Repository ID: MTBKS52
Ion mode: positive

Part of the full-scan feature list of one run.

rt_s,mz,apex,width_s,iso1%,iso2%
177,145.928,1.4e1,3,-,-
177,113.965,6.3e1,57,-,-
178,229.154,1.3e1,4,-,-
180,114.971,1.5e1,12,-,-
181,436.088,3.3e1,3,-,-
181,112.960,1.5e1,18,-,-
182,111.018,2.8e1,12,-,-
184,186.956,3.6e1,4,-,-
186,231.172,4.3e1,4,-,-
186,147.044,1.9e1,4,-,-
186,100.509,1.3e1,12,-,-
187,157.084,6.0e1,3,-,-
187,111.987,1.7e1,3,-,-
187,169.978,1.2e1,2,-,-
189,113.965,6.3e1,18,-,-
189,117.936,1.5e1,6,-,-
190,288.193,2.2e1,2,-,-
191,141.957,4.3e1,4,-,-
191,115.966,1.3e1,9,-,-
192,146.060,3.5e1,2,-,-
192,209.096,2.4e1,3,-,-
192,159.092,1.5e1,3,-,-
193,443.029,3.1e1,4,-,-
193,165.057,2.9e1,4,-,-
194,411.089,5.5e1,3,-,-
194,231.063,3.3e1,2,-,-
195,302.122,5.5e1,3,-,-
195,396.059,1.3e1,6,-,-
195,159.963,1.3e1,3,-,-
196,145.923,1.2e1,5,-,-
196,112.957,1.3e1,10,-,-
197,111.985,1.4e1,4,-,-
198,141.960,5.0e1,29,-,-
199,143.962,1.2e1,3,-,-
199,171.062,2.2e1,3,-,-
199,145.936,1.3e1,3,-,-
202,827.090,6.8e1,3,-,-
202,486.010,2.6e1,3,-,-
202,287.979,1.4e1,4,-,-
202,195.066,6.0e1,3,-,-
202,305.996,3.5e1,2,-,-
202,307.995,1.1e1,3,-,-
203,441.005,2.6e1,6,-,-
205,138.061,1.2e1,5,-,-
205,128.952,6.4e1,40,-,-
206,115.962,2.1e1,3,-,-
206,117.947,1.4e1,4,-,-
207,112.016,1.7e1,5,-,-
207,100.510,1.3e1,4,-,-
208,141.958,4.6e1,11,-,-
208,316.217,2.3e1,5,-,-
209,115.968,2.0e1,4,-,-
210,105.036,1.7e1,5,-,-
210,374.231,1.6e1,4,-,-
212,130.967,6.4e1,63,-,-
213,112.961,1.9e1,9,-,-
213,409.077,5.4e1,3,-,-
213,117.091,5.2e1,2,-,-
213,127.075,2.5e1,3,-,-
214,386.086,5.3e1,3,-,-
214,639.191,3.0e1,3,-,-
214,440.006,6.9e1,5,40,15
214,110.019,1.2e1,3,-,-
215,141.955,3.1e1,3,-,-
216,583.588,1.1e1,4,-,-
216,563.147,6.9e1,3,-,-
216,613.143,6.7e1,4,-,-
216,608.106,5.0e1,2,-,-
216,597.144,2.4e1,4,-,-
216,564.138,2.2e1,4,-,-
216,158.003,1.2e1,3,-,-
217,436.173,3.1e1,6,-,-
217,579.127,5.0e1,3,-,-
218,130.163,2.1e1,5,-,-
219,169.976,1.4e1,4,-,-
219,112.016,1.4e1,4,-,-
220,111.018,3.4e1,49,-,-
221,113.965,6.3e1,24,-,-
222,612.171,3.3e1,4,-,-
222,493.126,6.2e1,3,-,-
222,111.987,1.6e1,6,-,-
224,128.951,4.6e1,8,-,-
224,171.990,1.2e1,4,-,-
225,143.959,1.1e1,7,-,-
226,452.169,4.6e1,2,-,-
226,156.972,1.2e1,4,-,-
227,596.163,4.8e1,3,-,-
227,610.094,2.1e1,5,-,-
228,338.547,3.9e1,6,-,-
228,1183.283,3.2e1,4,-,-
228,1796.387,2.5e1,4,-,-
228,1743.438,2.3e1,4,-,-
228,607.603,7.1e1,5,60,-
228,635.072,6.0e1,6,-,-
228,597.151,5.9e1,3,-,-
228,598.144,1.7e1,5,-,-
229,318.038,2.4e1,4,-,-
230,1795.326,1.8e1,4,-,-
231,1162.278,5.3e1,3,-,-
231,473.238,2.0e1,4,-,-
232,302.204,1.2e1,4,-,-
232,600.104,4.6e1,3,47,-
233,619.068,4.3e1,4,-,-
233,591.610,3.8e1,2,-,-
233,1130.313,4.2e1,3,-,-
233,177.054,1.8e1,5,-,-
234,618.575,1.4e1,3,-,-
234,128.953,4.9e1,11,-,-
234,472.237,3.0e1,3,-,-
234,479.149,2.8e1,3,-,-
234,304.009,2.4e1,2,-,-
234,345.031,1.4e1,2,-,-
234,127.039,1.3e1,3,-,-
235,664.073,6.2e1,6,-,-
235,665.074,6.0e1,4,-,-
235,167.139,1.5e1,3,-,-
235,159.962,1.2e1,6,-,-
236,610.149,5.7e1,3,-,-
236,643.155,4.9e1,4,-,-
236,442.132,4.3e1,4,-,-
236,633.138,3.4e1,3,-,-
236,609.152,3.3e1,3,-,-
236,157.997,1.6e1,3,-,-
237,114.972,1.5e1,5,-,-
238,727.216,3.9e1,3,-,-
238,588.242,1.9e1,4,-,-
239,186.958,3.5e1,14,-,-
239,422.157,2.4e1,3,-,-
239,130.968,5.9e1,14,-,-
242,582.163,2.4e1,5,-,-
242,177.055,2.3e1,3,-,-
242,115.966,1.6e1,5,-,-
243,110.018,1.1e1,14,-,-
243,1187.244,2.7e1,2,-,-
243,310.037,2.6e1,3,-,-
243,618.568,2.5e1,3,-,-
243,593.623,2.3e1,4,-,-
244,565.714,7.0e1,3,-,-
244,667.078,3.0e1,6,-,-
244,1976.007,2.4e1,3,-,-
244,1186.216,2.2e1,4,-,-
244,1746.366,5.2e1,3,113,-
244,584.117,3.2e1,2,-,-
244,708.055,2.8e1,4,-,-
244,901.132,2.2e1,4,-,-
245,567.821,6.5e1,3,-,-
245,591.611,6.3e1,5,-,-
245,1151.290,6.1e1,5,-,-
245,330.547,3.4e1,4,-,-
245,603.108,3.2e1,5,-,-
245,593.110,4.4e1,5,-,-
245,727.205,3.2e1,4,-,-
245,668.090,1.2e1,4,-,-
246,265.019,1.7e1,4,-,-
246,787.236,1.5e1,3,-,-
247,1577.398,2.0e1,3,-,-
247,1066.159,6.7e1,2,91,-
247,481.089,4.9e1,3,-,-
247,951.121,3.0e1,2,-,-
247,145.931,1.5e1,3,-,-
247,143.962,1.2e1,3,-,-
247,413.085,1.2e1,3,-,-
249,620.080,2.6e1,6,-,-
249,112.016,1.4e1,5,-,-
249,567.348,3.2e1,7,-,-
249,659.098,2.5e1,5,-,-
249,569.830,1.5e1,4,-,-
249,141.057,1.5e1,3,-,-
250,1184.222,4.7e1,4,-,-
250,1151.275,4.5e1,4,-,-
250,330.549,2.6e1,6,-,-
250,1695.385,2.0e1,4,-,-
250,310.036,2.1e1,6,-,-
250,1748.383,1.8e1,3,-,-
251,550.175,1.3e1,3,-,-
252,159.100,6.1e1,3,-,-
252,375.125,3.2e1,4,-,-
252,177.110,2.6e1,2,-,-
252,331.069,1.8e1,4,-,-
253,547.137,6.7e1,2,-,-
254,115.964,1.8e1,4,-,-
254,557.078,1.7e1,3,-,-
254,112.958,1.3e1,4,-,-
254,446.120,5.3e1,3,-,-
254,112.016,1.9e1,4,-,-
255,235.552,2.3e1,2,-,-
255,158.006,1.3e1,4,-,-
256,694.094,2.1e1,5,-,-
257,1211.301,6.2e1,3,-,-
257,1836.385,4.1e1,3,-,-
257,619.130,3.0e1,4,-,-
257,1784.510,2.1e1,2,-,-
258,945.169,1.9e1,4,158,-
258,143.962,1.6e1,6,-,-
259,420.094,3.9e1,3,-,-
260,128.951,5.2e1,24,-,-
260,110.016,1.5e1,6,-,-
260,100.508,1.1e1,12,-,-
261,112.958,1.5e1,4,-,-
261,111.985,1.5e1,5,-,-
262,741.202,6.5e1,3,-,-
263,390.144,2.7e1,2,-,-
263,355.104,6.0e1,3,-,-
263,760.209,3.2e1,4,-,-
263,345.168,1.3e1,3,-,-
264,492.109,5.3e1,3,-,-
264,577.157,3.3e1,11,-,-
265,771.201,5.6e1,3,-,-
265,112.015,1.1e1,7,-,-
265,1302.256,6.5e1,4,-,-
265,768.081,1.4e1,3,-,-
266,678.584,1.6e1,2,-,-
266,802.163,1.2e1,5,-,-
266,114.076,1.4e1,3,-,-
267,557.130,3.3e1,3,-,-
267,517.136,1.3e1,2,-,-
267,481.220,5.8e1,4,-,-
267,155.029,2.9e1,4,-,-
268,248.973,1.6e1,6,-,-
269,736.748,3.3e1,5,158,-
269,112.961,1.5e1,6,-,-
269,737.741,1.5e1,5,-,-
270,186.963,3.8e1,6,-,-
270,374.233,3.2e1,3,-,-
270,111.984,1.8e1,7,-,-
270,115.967,1.3e1,10,-,-
270,114.971,1.3e1,6,-,-
271,100.507,1.5e1,10,-,-
272,186.957,4.1e1,17,-,-
272,127.039,1.5e1,6,-,-
272,154.987,1.1e1,3,-,-
272,141.959,4.5e1,48,-,-
272,112.019,2.0e1,10,-,-
272,111.982,1.8e1,3,-,-
275,604.282,5.6e1,3,-,-
276,110.020,1.5e1,10,-,-
277,461.769,1.7e1,3,-,-
277,117.939,1.4e1,5,-,-
277,100.512,1.3e1,6,-,-
278,342.213,4.2e1,3,-,-
278,128.954,5.8e1,19,-,-
278,163.137,5.2e1,4,-,-
278,356.229,4.8e1,5,-,-
278,171.988,1.4e1,4,-,-
279,233.075,3.3e1,4,-,-
279,341.142,6.0e1,3,-,-
279,741.188,4.8e1,3,-,-
279,358.140,4.2e1,3,-,-
279,539.222,2.7e1,4,-,-
279,543.178,2.7e1,4,-,-
279,115.966,1.9e1,18,-,-
280,538.231,5.1e1,3,-,-
280,577.150,4.1e1,6,-,-
280,609.169,3.0e1,5,-,-
280,559.171,2.0e1,4,-,-
281,621.216,2.0e1,4,-,-
281,159.965,1.2e1,9,-,-
282,500.036,5.9e1,3,-,-
282,100.507,1.1e1,7,-,-
283,501.040,5.3e1,3,-,-
283,541.065,3.4e1,4,-,-
283,979.157,1.3e1,3,-,-
283,562.029,2.9e1,4,-,-
284,565.146,1.8e1,5,-,-
285,655.184,6.6e1,3,-,-
285,433.116,5.1e1,4,-,-
286,672.168,1.2e1,3,-,-
286,565.172,1.2e1,6,-,-
286,272.061,1.4e1,4,-,-
287,595.163,5.5e1,10,-,-
287,577.162,5.3e1,6,-,-
288,156.969,1.5e1,10,-,-
288,114.969,1.5e1,6,-,-
288,169.981,1.2e1,4,-,-
288,110.019,1.8e1,5,-,-
289,207.068,6.9e1,3,-,-
289,111.019,5.4e1,19,-,-
290,100.505,1.3e1,4,-,-
290,855.149,2.6e1,2,-,-
291,976.268,6.5e1,3,-,-
291,1006.192,3.1e1,3,-,-
291,357.093,2.6e1,4,-,-
292,1235.330,4.3e1,3,-,-
292,1296.335,2.1e1,3,-,-
292,1270.261,1.3e1,4,-,-
292,1954.549,1.1e1,2,-,-
292,515.111,4.7e1,4,-,-
292,1755.467,2.9e1,3,93,-
293,492.123,4.0e1,3,-,-
293,332.888,2.1e1,3,-,-
293,1541.410,1.8e1,4,-,-
293,426.028,1.4e1,4,-,-
293,824.135,7.0e1,3,77,37
293,546.042,6.4e1,2,-,-
293,648.078,3.2e1,3,-,-
293,525.118,2.3e1,5,-,-
293,798.160,1.7e1,3,-,-
294,793.193,5.7e1,4,-,-
294,1594.346,1.8e1,4,-,-
294,364.220,5.9e1,4,-,-
294,408.213,3.4e1,2,-,-
295,177.052,2.3e1,4,-,-
295,143.959,1.4e1,3,-,-
295,145.931,1.6e1,5,-,-
297,117.940,1.4e1,4,-,-
297,112.957,1.3e1,3,-,-
297,389.152,1.3e1,4,-,-
298,159.963,1.5e1,4,-,-
298,171.996,1.2e1,3,-,-
298,355.120,5.2e1,4,-,-
299,169.979,1.9e1,10,-,-
299,339.098,1.4e1,4,-,-
299,186.960,4.0e1,10,-,-
299,111.983,2.1e1,8,-,-
299,565.154,1.1e1,5,-,-
300,112.014,2.0e1,10,-,-
300,156.967,1.3e1,3,-,-
300,128.953,6.1e1,11,-,-
300,141.961,4.9e1,21,-,-
300,139.984,1.4e1,7,-,-
301,596.166,1.8e1,2,-,-
301,154.989,1.7e1,6,-,-
301,510.232,3.2e1,2,-,-
301,110.018,2.0e1,12,-,-
301,171.991,1.8e1,4,-,-
302,169.973,1.4e1,8,-,-
303,569.309,6.7e1,2,-,-
303,186.956,4.7e1,18,-,-
303,741.193,1.9e1,2,-,-
303,540.254,1.9e1,4,-,-
303,177.051,2.7e1,5,-,-
303,114.971,1.6e1,20,-,-
304,112.957,2.0e1,3,-,-
304,689.202,3.1e1,5,-,-
305,143.967,1.3e1,3,-,-
305,531.131,1.7e1,4,-,-
306,207.063,5.2e1,5,-,-
306,589.113,3.5e1,3,-,-
306,605.110,1.4e1,3,-,-
306,653.172,7.1e1,2,-,-
306,127.039,5.3e1,4,-,-
306,289.095,5.2e1,3,-,-
306,103.039,2.5e1,4,-,-
306,308.111,2.1e1,4,-,-
307,163.060,6.8e1,4,-,-
307,145.048,5.0e1,3,-,-
307,623.160,1.6e1,3,-,-
308,569.188,6.8e1,3,-,-
308,795.102,1.1e1,4,-,-
308,551.179,1.7e1,4,-,-
309,803.226,1.6e1,2,-,-
310,112.017,3.3e1,9,-,-
310,493.129,2.9e1,3,-,-
310,111.520,1.1e1,6,-,-
311,639.188,4.3e1,4,-,-
312,325.139,2.5e1,3,-,-
312,520.196,4.9e1,3,-,-
312,543.189,1.8e1,4,-,-
312,139.986,1.7e1,7,-,-
312,159.960,1.4e1,6,-,-
313,477.278,2.4e1,3,-,-
313,323.130,2.4e1,5,-,-
313,477.130,1.8e1,4,-,-
313,332.077,1.7e1,3,-,-
313,145.926,1.3e1,5,-,-
313,449.112,1.9e1,4,-,-
314,112.963,1.7e1,4,-,-
314,463.118,3.0e1,3,-,-
315,156.971,2.1e1,7,-,-
316,141.959,4.9e1,18,-,-
317,171.991,1.9e1,4,-,-
317,331.087,6.9e1,9,-,-
317,101.061,2.3e1,4,-,-
317,642.131,1.3e1,3,-,-
318,331.080,6.6e1,5,-,-
318,492.128,4.9e1,3,-,-
318,592.054,4.7e1,3,-,-
318,129.058,2.0e1,3,-,-
318,401.152,1.9e1,3,-,-
318,169.978,1.6e1,4,-,-
318,492.120,5.0e1,5,-,-
318,496.132,2.6e1,3,-,-
318,525.129,2.0e1,2,-,-
319,690.205,5.2e1,3,-,-
319,145.928,1.7e1,5,-,-
320,735.221,1.9e1,3,-,-
320,139.991,1.4e1,4,-,-
320,111.987,2.7e1,10,-,-
322,159.966,2.0e1,8,-,-
323,112.962,1.6e1,8,-,-
323,177.058,1.1e1,6,-,-
324,143.961,1.1e1,4,-,-
324,185.117,4.8e1,3,-,-
325,186.957,6.0e1,39,-,-
325,185.110,4.5e1,4,-,-
326,114.970,1.5e1,4,-,-
326,110.016,2.1e1,4,-,-
327,111.979,2.6e1,11,-,-
327,115.965,1.9e1,11,-,-
327,149.022,1.2e1,6,-,-
